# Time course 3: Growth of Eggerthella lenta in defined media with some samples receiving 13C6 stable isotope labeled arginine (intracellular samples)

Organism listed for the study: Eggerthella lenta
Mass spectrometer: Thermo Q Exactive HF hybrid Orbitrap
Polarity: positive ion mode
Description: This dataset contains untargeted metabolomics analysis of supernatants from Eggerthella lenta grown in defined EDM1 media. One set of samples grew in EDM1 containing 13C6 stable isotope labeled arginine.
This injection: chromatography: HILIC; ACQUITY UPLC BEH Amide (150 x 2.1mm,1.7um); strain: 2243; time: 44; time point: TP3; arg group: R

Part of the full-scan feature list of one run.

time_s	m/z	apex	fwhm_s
67	154.9904	3.4e5	4
67	228.1600	2.9e5	2
68	124.0871	7.6e5	30
68	210.0588	7.4e5	5
68	230.1756	7.3e5	2
68	212.1650	7.2e5	3
68	226.0839	7.1e5	2
68	114.0551	5.9e5	7
68	402.3585	5.5e5	2
68	181.0262	5.4e5	2
68	111.0442	5.0e5	2
68	355.8767	4.2e5	5
68	128.0707	3.8e5	4
68	115.0867	3.7e5	11
68	314.3059	3.5e5	3
68	198.0524	3.3e5	2
68	130.1592	3.3e5	4
68	95.0492	3.3e5	8
68	184.1336	3.0e5	4
68	170.0272	2.9e5	6
68	158.9725	2.2e5	13
68	184.9895	2.1e5	4
68	77.0374	1.7e5	11
68	274.2744	1.5e5	6
68	223.1546	4.1e5	3
68	158.0966	3.1e5	2
69	166.0978	2.1e5	2
69	148.1334	2.8e5	5
69	214.0602	1.5e5	5
70	325.2488	3.9e5	4
70	198.1493	2.0e5	3
70	214.1089	4.8e5	12
70	214.0673	2.9e5	5
70	182.1539	1.8e5	4
70	216.1599	1.5e5	3
70	373.8877	1.5e5	4
71	214.1157	2.1e5	13
71	370.3067	1.5e5	5
71	209.9460	1.3e5	5
71	394.9077	1.2e5	4
71	252.9729	1.0e5	3
71	170.1177	7.0e5	3
71	141.9536	4.4e5	6
71	286.2744	4.2e5	6
71	120.0656	2.9e5	12
71	198.1769	2.8e5	5
71	144.9899	2.2e5	5
71	144.9767	2.2e5	2
71	378.8137	2.1e5	5
71	214.0639	1.6e5	7
71	272.9027	1.3e5	19
71	235.0263	1.3e5	5
71	196.1560	1.1e5	5
71	97.0397	9.2e4	5
71	156.1022	7.9e4	7
71	117.9596	7.0e4	4
71	393.7950	6.5e4	3
72	200.9962	6.0e5	6
72	224.0123	3.6e5	12
72	327.9185	3.4e5	5
72	405.8244	3.4e5	5
72	318.8868	2.7e5	6
72	357.8238	2.6e5	5
72	84.0809	2.4e5	27
72	196.1592	2.4e5	17
72	125.9724	2.4e5	6
72	432.8229	2.3e5	5
72	366.7984	1.9e5	5
72	247.2170	1.9e5	11
72	306.9018	1.8e5	7
72	130.9667	1.8e5	10
72	435.8199	1.6e5	8
72	71.9710	1.6e5	5
72	316.7974	1.4e5	5
72	304.9030	1.4e5	8
72	233.9152	1.4e5	5
72	313.9291	1.3e5	25
72	404.8166	1.3e5	3
72	248.8630	1.3e5	8
72	462.7274	1.2e5	3
72	336.8032	1.1e5	5
72	169.9775	1.1e5	6
72	71.9723	1.1e5	5
72	391.7964	1.0e5	4
72	276.8972	1.0e5	4
72	127.9795	1.0e5	5
72	537.7273	9.8e4	5
72	111.0555	7.7e4	2
72	84.0446	7.4e4	3
72	82.2276	6.8e4	4
72	201.8655	6.7e4	7
72	299.9131	4.8e5	5
72	131.9300	4.3e5	11
72	464.7232	3.9e5	5
72	137.0002	3.5e5	28
72	129.9588	2.6e5	14
72	126.1279	2.1e5	22
72	137.9877	2.0e5	12
72	505.7497	1.7e5	7
72	536.7282	1.6e5	4
72	407.8245	1.6e5	5
72	277.8604	1.6e5	6
72	330.8240	1.4e5	6
72	437.7966	1.4e5	3
72	258.8862	1.3e5	4
72	114.9642	1.3e5	23
72	163.9652	1.2e5	43
72	651.6800	1.1e5	3
72	127.9678	1.0e5	15
72	234.1153	9.5e4	7
72	173.9850	9.0e4	5
72	394.7937	8.3e4	6
72	309.8955	7.8e4	6
72	214.1224	6.8e4	3
72	103.1312	6.7e4	4
73	128.9509	5.3e5	19
73	158.9490	3.6e5	6
73	144.9768	1.7e5	4
73	133.9270	1.4e5	6
73	115.9795	1.3e5	10
73	155.9744	1.1e5	8
73	116.9518	1.1e5	9
73	201.9763	1.0e5	5
73	170.1736	9.2e4	20
73	337.1214	7.0e4	5
74	89.5068	6.4e5	4
74	275.2333	4.8e5	3
74	275.0324	3.8e5	2
74	154.9905	3.8e5	6
74	97.5145	3.1e5	4
74	201.9915	2.8e5	5
74	174.9534	2.7e5	8
74	176.1034	2.4e5	74
74	144.9886	2.4e5	12
74	99.0138	2.1e5	3
74	266.2593	1.9e5	13
74	100.5101	1.9e5	15
74	110.5219	1.6e5	5
74	196.1889	1.4e5	11
74	175.1192	1.2e5	7
74	99.9693	1.1e5	5
74	118.9675	9.9e4	24
74	228.1053	9.5e4	5
74	151.1313	9.2e4	15
74	190.9788	8.3e4	9
74	118.9429	7.8e4	5
74	259.8944	7.6e4	3
74	99.5124	5.6e5	4
74	140.1072	3.6e5	11
74	160.9647	3.4e5	6
74	144.9753	2.1e5	12
74	182.9978	1.7e5	8
74	109.0225	1.6e5	2
74	112.0181	1.5e5	4
74	77.9989	1.5e5	4
74	223.2166	1.1e5	17
74	74.0853	9.4e4	9
74	197.9802	8.9e4	6
74	145.0145	7.8e4	33
74	214.0165	6.7e5	3
74	163.9908	2.1e5	5
74	359.9465	1.8e5	3
74	126.9677	1.2e5	15
74	158.0966	8.7e4	55
74	253.0481	8.1e4	3
75	114.0864	6.2e5	2
75	114.1133	2.3e5	3
75	114.0831	2.1e5	11
75	240.0319	1.9e5	2
75	115.0971	1.1e5	2
75	122.9641	1.1e5	6
75	252.0454	9.9e4	24
75	482.4060	9.5e4	5
75	361.9082	7.4e5	2
75	257.0043	5.7e5	2
75	320.8817	3.7e5	1
75	448.3380	2.2e5	2
75	441.3305	1.5e5	3
77	788.5372	1.3e5	3
77	766.5233	1.1e5	5
77	802.5524	1.0e5	3
77	196.1188	6.3e4	5
77	238.2278	3.8e5	37
77	272.2223	2.7e5	3
77	114.0703	1.9e5	3
77	824.5657	9.5e4	5
77	117.1104	9.0e4	33
77	144.9504	5.8e4	23
78	114.0864	6.5e5	6
78	221.2017	6.4e5	13
78	168.1579	3.5e5	37
78	212.2121	3.0e5	18
78	114.1134	2.8e5	6
78	211.1997	2.6e5	32
78	182.1654	2.5e5	37
78	224.2009	2.4e5	336
78	202.1227	2.0e5	60
78	214.9722	1.9e5	4
78	143.1544	1.8e5	32
78	154.1592	1.2e5	18
